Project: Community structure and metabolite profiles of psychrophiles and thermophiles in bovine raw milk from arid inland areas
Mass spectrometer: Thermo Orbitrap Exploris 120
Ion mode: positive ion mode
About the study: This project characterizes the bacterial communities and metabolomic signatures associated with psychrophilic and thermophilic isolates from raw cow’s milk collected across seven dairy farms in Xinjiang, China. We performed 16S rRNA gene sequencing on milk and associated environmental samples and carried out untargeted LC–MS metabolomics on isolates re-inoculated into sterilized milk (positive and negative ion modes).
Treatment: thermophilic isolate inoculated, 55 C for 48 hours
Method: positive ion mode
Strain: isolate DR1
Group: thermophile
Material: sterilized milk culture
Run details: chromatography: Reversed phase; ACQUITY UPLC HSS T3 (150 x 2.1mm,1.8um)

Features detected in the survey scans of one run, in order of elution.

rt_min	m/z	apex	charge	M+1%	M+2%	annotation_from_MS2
6.00	344.3170	8.4e5	1	22	-
6.00	515.2643	7.6e5	1	30	-
6.00	500.3808	3.1e6	1	26	6
6.00	505.3362	8.1e5	1	34	-
6.01	461.3098	8.7e5	1	22	-	C22H46NaO8+
6.01	456.3545	3.0e6	1	24	4	C22H50NO8+
6.01	124.0872	2.8e6	-	-	-	C6H10N3+
6.02	412.3282	2.1e6	1	23	4	C20H46NO7+
6.02	417.2835	1.1e6	1	21	-	C20H42NaO7+
6.02	373.2572	1.0e6	1	22	-	C18H38NaO6+
6.02	368.3018	9.2e5	1	19	-	C18H42NO6+
6.03	256.3007	1.5e6	1	18	-	C17H38N+
6.04	111.0205	2.0e6	-	-	-
6.05	376.3145	2.7e6	2	45	-
6.06	751.6211	7.7e5	1	50	15
6.06	332.3323	1.7e6	1	25	-	C23H42N+
6.10	270.3164	1.0e6	1	19	-	C18H40N+
6.10	177.1279	1.8e6	1	11	-	C12H17O+
6.10	193.1229	7.2e5	1	13	-	C12H17O2+
6.11	478.3232	1.2e6	1	38	7
6.11	195.1022	1.3e7	1	11	1
6.11	167.0708	4.0e6	1	11	-
6.12	111.5194	1.3e6	-	-	-
6.15	302.2698	1.0e6	1	17	-	C17H36NO3+
6.18	860.4702	1.8e6	1	52	16
6.18	838.4879	1.1e6	1	62	16
6.18	100.0113	7.5e5	-	-	-
6.22	358.3690	1.7e7	1	27	3	C22H48NO2+
6.22	440.4110	1.7e7	1	31	5	C27H54NO3+
6.23	484.4372	8.9e5	1	37	7
6.23	402.3950	7.8e5	1	29	-
6.24	124.0872	4.1e6	-	-	-	C6H10N3+
6.24	223.9890	9.6e5	-	-	-
6.25	374.3636	8.0e5	1	29	-
6.25	369.1831	8.1e5	1	18	-
6.26	314.3426	2.8e6	1	25	-
6.26	306.2436	1.1e6	1	24	-	C19H32NO2+
6.29	253.1806	3.6e6	1	14	-	C15H25O3+
6.29	197.1178	7.8e5	-	-	-	C11H17O3+
6.30	200.2015	1.9e6	1	13	-
6.31	406.0731	2.0e6	1	21	59
6.32	321.3161	1.8e6	1	25	-	C22H41O+
6.33	338.3427	1.9e8	1	24	3	C22H44NO+
6.33	540.4274	3.5e6	1	32	9	C31H58NO6+
6.33	270.3163	1.7e6	1	26	-	C18H40N+
6.34	908.4707	4.4e6	1	60	20
6.34	886.4889	2.5e6	1	69	19
6.34	813.6865	1.0e6	-	-	-	SM 42:2;O2, C47H93N2O6P [M+H]+
6.34	276.1600	7.4e5	1	19	-
6.34	291.1964	7.4e5	1	19	-
6.34	315.1965	1.2e6	1	23	-	1,4a-dimethyl-9-oxo-7-propan-2-yl-3,4,10,10a-tetrahydro-2H-phenanthrene-1-carboxylic acid, C20H26O3 [M+H]+
6.37	284.3320	1.1e7	1	22	2	C19H42N+
6.37	816.2822	4.1e6	1	55	17
6.37	821.2375	2.8e6	1	53	15
6.38	844.3136	7.5e5	1	61	26
6.40	334.2756	8.3e5	1	28	-
6.42	476.2993	1.7e6	1	35	-
6.44	298.3477	7.2e6	1	22	2	C20H44N+
6.44	110.0203	2.7e6	-	-	-
6.45	312.3633	9.9e5	-	-	-	C21H46N+
6.48	284.2957	1.1e7	1	21	-
6.50	110.0203	3.6e6	-	-	-
6.52	235.1700	5.7e6	1	16	-
6.53	204.1389	9.8e5	1	17	-
6.53	326.3791	8.1e5	1	29	-
6.54	468.4425	1.3e7	1	35	5
6.54	249.1857	2.5e6	1	18	-	C16H25O2+
6.56	512.4687	8.0e5	1	29	-	C31H62NO4+
6.56	748.5440	7.2e5	1	45	22
6.57	704.5180	1.1e6	1	42	-
6.59	660.4916	1.4e6	1	35	12
6.60	616.4651	1.9e6	1	35	8	C30H66NO11+
6.60	110.0203	4.7e6	-	-	-
6.61	572.4387	2.5e6	1	35	9
6.61	577.3940	8.7e5	1	35	-
6.62	365.1371	5.2e6	1	22	3
6.62	163.0758	1.2e6	1	13	-	C10H11O2+
6.62	414.3594	8.3e5	1	26	-	C24H48NO4+
6.63	528.4122	2.8e6	1	28	6
6.63	533.3675	1.0e6	1	30	-
6.64	484.3859	3.1e6	1	30	5
6.64	489.3411	1.3e6	1	25	-
6.66	110.0203	5.3e6	-	-	-
6.66	440.3595	2.2e6	1	27	-
6.66	445.3148	1.5e6	1	27	-
6.67	401.2885	1.8e6	1	21	-
6.67	396.3331	1.5e6	1	25	-
6.67	396.4212	1.1e6	1	35	-
6.67	346.3115	1.5e6	-	-	-
6.68	357.2624	9.0e5	1	18	-
6.68	219.1750	1.3e6	1	19	-	C15H23O+
6.69	568.4590	2.8e6	1	39	-	C33H62NO6+
6.69	266.2487	7.1e5	1	18	-	C17H32NO+
6.69	457.2882	1.3e6	1	36	-
6.69	479.2701	8.4e5	1	35	-
6.70	311.3149	6.7e6	1	12	-
6.72	310.3115	3.1e7	-	-	-
6.72	259.1548	1.4e6	1	16	-	C13H23O5+
6.72	383.2053	3.0e7	1	19	3
6.72	361.2233	9.3e6	1	21	3	Tributyl citrate, C18H32O7 [M+H]+
6.72	406.2813	3.3e6	1	20	-
6.72	378.2500	1.9e6	1	18	-
6.72	743.4208	7.5e5	1	42	-
6.74	110.0203	8.5e6	-	-	-
6.74	312.3635	2.2e6	1	22	-
6.75	149.0237	8.8e6	-	-	-
6.75	536.1671	2.4e6	1	47	34
6.76	111.0205	1.8e6	-	-	-
6.77	673.4814	1.5e6	-	-	-	C37H69O8P [M+H]+
6.77	690.5077	1.2e6	-	-	-	C37H73NO8P+
6.77	716.5232	1.0e6	-	-	-	C39H75NO8P+
6.77	205.0865	1.4e7	1	13	-
6.77	782.5714	8.3e5	1	49	25
6.77	326.6331	7.3e5	2	40	-
6.78	279.1600	3.4e7	1	18	2	C16H23O4+
6.78	149.0237	2.7e7	1	9	-
6.78	671.4664	3.0e6	1	39	-	C37H67O8P [M+H]+
6.78	306.1197	2.5e6	2	36	-
6.78	573.4893	1.4e6	1	43	-
6.78	575.5051	1.1e6	1	39	-	C37H67O4+
6.78	180.0385	8.3e5	-	-	-
6.78	318.0433	7.8e5	-	-	-
6.78	110.0203	8.7e6	-	-	-
6.78	208.0699	2.4e6	2	22	-
6.78	698.4854	1.4e6	1	38	13
6.78	451.2977	7.8e5	2	57	-
6.79	549.3451	1.3e6	1	38	-
6.80	297.2433	7.7e5	-	-	-	C18H33O3+
6.80	746.5286	8.4e5	1	51	18
6.81	326.3792	1.3e6	-	-	-
6.82	702.5020	1.7e6	1	40	-
6.82	707.4573	8.2e5	1	33	-
6.83	658.4759	2.3e6	1	35	10
6.85	614.4495	3.2e6	1	30	-
6.85	324.3271	1.2e6	1	21	-	C21H42NO+
6.85	619.4048	1.5e6	1	33	-
6.86	110.5221	1.0e6	-	-	-
6.87	570.4231	2.5e6	1	36	9
6.87	575.3784	1.8e6	1	34	-
6.88	526.3966	1.8e6	1	34	-
6.88	531.3520	1.7e6	1	27	-
6.89	353.2479	1.6e6	-	-	-
6.90	272.2593	1.8e6	1	18	-	NAE 14:0, C16H33NO2 [M+H]+
6.90	487.3255	1.1e6	1	26	-
6.90	443.2994	9.4e5	1	25	-
6.90	482.3705	8.8e5	1	31	-
6.91	110.0203	1.1e7	-	-	-
6.92	228.2328	1.2e6	1	20	-	C14H29NO [M+H]+
6.93	545.8770	7.3e5	2	56	-
6.95	284.2957	4.1e7	1	19	2
6.97	110.0203	1.0e7	-	-	-
6.98	634.4546	8.7e5	1	36	-
6.98	353.7495	8.0e5	-	-	-
6.98	521.3861	7.1e5	2	60	-
6.99	590.4285	1.2e6	1	35	-
7.00	551.3567	1.2e6	-	-	-
7.01	312.3271	1.6e7	1	22	3	C20H42NO+
7.01	546.4016	2.0e6	1	38	-	C29H56NO8+
7.01	501.8505	9.6e5	-	-	-
7.01	523.8639	8.9e5	-	-	-
7.01	942.7056	7.5e5	1	58	-
7.02	502.3750	2.4e6	1	30	-
7.02	414.3228	2.3e6	1	25	-	C23H44NO5+
7.02	419.2782	5.4e6	1	24	-
7.02	463.3044	4.7e6	1	24	5
7.02	507.3303	2.7e6	1	39	-
7.02	375.2517	2.6e6	1	18	-
7.02	458.3490	2.5e6	1	32	-
7.02	368.3898	1.5e6	-	-	-	C24H50NO+
7.02	370.2960	1.3e6	1	25	-
7.02	493.2032	1.2e6	-	-	-
7.02	502.3522	8.8e5	-	-	-
7.02	640.9377	7.2e5	2	71	-
7.02	273.0976	1.8e6	1	12	-	C12H17O7+
7.02	456.1694	1.6e6	1	27	-
7.02	430.1936	7.2e5	2	54	-
7.03	403.2339	5.0e7	1	23	4
7.03	329.1605	1.1e7	1	19	2
7.03	249.5936	9.7e5	2	24	-
7.03	425.2158	1.8e8	1	22	4
7.03	827.4420	8.9e6	1	41	12
7.03	448.2919	3.5e6	1	23	-	C22H42NO8+
7.03	361.2233	3.0e6	1	24	-	Tributyl citrate, C18H32O7 [M+H]+
7.03	503.1584	9.1e5	1	26	-
7.03	217.0349	7.5e5	-	-	-
7.04	618.9248	8.3e5	-	-	-
7.05	336.3272	2.6e7	1	25	-
7.05	319.3005	1.3e6	1	26	-
7.06	702.5385	7.6e5	-	-	-
7.06	479.8378	1.1e6	-	-	-
7.06	479.2636	9.4e5	1	29	-
7.06	596.9110	9.3e5	1	36	-
7.07	507.2731	1.2e7	1	33	7
7.07	110.0203	9.2e6	-	-	-
7.07	502.3180	8.5e6	1	31	9
7.07	485.2912	7.8e6	1	33	6	C29H41O6+
7.07	530.3495	3.3e6	1	55	14
7.07	528.3333	1.3e6	1	41	-
7.09	298.3113	2.8e6	1	18	-	C19H40NO+
7.09	399.2730	9.0e5	-	-	-
7.09	360.3273	8.8e5	1	23	-
7.09	482.3706	7.0e5	-	-	-
7.10	443.2995	7.8e5	1	27	-
7.10	487.3253	7.4e5	-	-	-
7.10	526.3967	7.2e5	-	-	-
7.13	457.8245	7.3e5	-	-	-
7.16	574.8979	1.1e6	-	-	-
7.16	688.5234	1.0e6	-	-	-
7.16	658.5115	9.7e5	-	-	-
7.16	572.4204	7.7e5	2	65	-
7.16	553.3867	7.4e5	-	-	-
7.18	552.8848	1.2e6	-	-	-
7.18	550.4066	8.1e5	-	-	-
7.21	310.3114	3.6e6	1	24	-
7.22	776.5754	8.3e5	1	47	-
7.24	280.2643	1.0e7	1	20	2
7.24	732.5484	1.8e6	1	40	-
7.24	263.2376	8.3e5	1	23	-	C18H31O+
7.24	737.5036	1.2e6	-	-	-
7.24	554.5522	8.6e5	-	-	-
7.24	619.4422	7.2e5	-	-	-
7.25	688.5227	2.7e6	1	35	-	C34H74NO12+
7.25	693.4786	1.6e6	1	39	-
7.26	485.1140	3.8e6	1	43	29
7.26	463.1320	2.9e6	1	42	25
7.26	371.1022	1.2e6	1	32	20
7.26	480.1586	8.9e5	1	48	27
7.26	223.0642	8.4e5	-	-	-
7.26	445.1214	2.0e6	1	33	27
7.26	297.0833	9.0e5	-	-	-
7.27	340.3948	4.4e6	1	25	-
7.27	528.3937	7.1e5	-	-	-
7.27	644.4962	4.8e6	1	34	9
7.27	649.4513	2.8e6	1	40	11
7.27	530.8717	1.1e6	-	-	-
7.27	322.2749	1.0e6	1	30	-
7.28	600.4699	5.8e6	1	34	-
7.29	605.4256	3.7e6	1	36	8
7.31	556.4436	8.6e6	1	30	8
7.31	561.3991	5.6e6	1	33	7
7.31	628.1966	4.5e6	1	59	43
7.31	628.4091	8.9e5	-	-	-
7.32	633.1519	2.3e6	1	56	40
7.32	512.4171	9.9e6	1	32	7
7.32	517.3726	7.3e6	1	30	5	C26H54NaO8+
7.32	506.3809	7.5e5	-	-	-
7.33	473.3462	1.0e7	1	25	6
7.34	451.3645	9.4e5	-	-	-
7.35	429.3199	1.5e7	1	26	4
7.35	468.3908	8.6e6	1	26	4
7.35	424.3647	8.1e6	1	26	4
7.35	407.3376	1.7e6	-	-	-
7.35	336.3120	1.5e6	1	21	-
7.35	408.3695	1.0e6	1	23	-
7.35	540.4123	9.6e5	-	-	-
7.36	385.2937	1.4e7	1	22	3
7.36	341.2673	5.9e6	1	20	-
7.36	380.3383	5.3e6	1	22	-
7.36	363.3117	3.6e6	1	22	-	3,6,9,12-Tetraoxatetracosan-1-ol, C20H42O5 [M+H]+
7.36	319.2852	1.9e6	1	20	-	Triethylene Glycol Monododecyl Ether, C18H38O4 [M+H]+
7.36	413.2887	1.2e6	1	26	-
7.36	501.3414	1.2e6	-	-	-
7.36	760.5808	9.8e5	-	-	-
7.36	496.3861	9.1e5	-	-	-
7.39	352.3222	1.1e6	1	26	-
7.39	374.3042	9.6e5	1	28	-
7.40	452.3594	9.1e5	-	-	-
7.40	584.4389	7.1e5	-	-	-
7.42	545.3680	7.3e5	-	-	-
7.43	457.3149	1.3e6	-	-	-
7.44	553.2579	9.1e5	1	39	-
7.45	531.2759	7.8e5	1	36	-
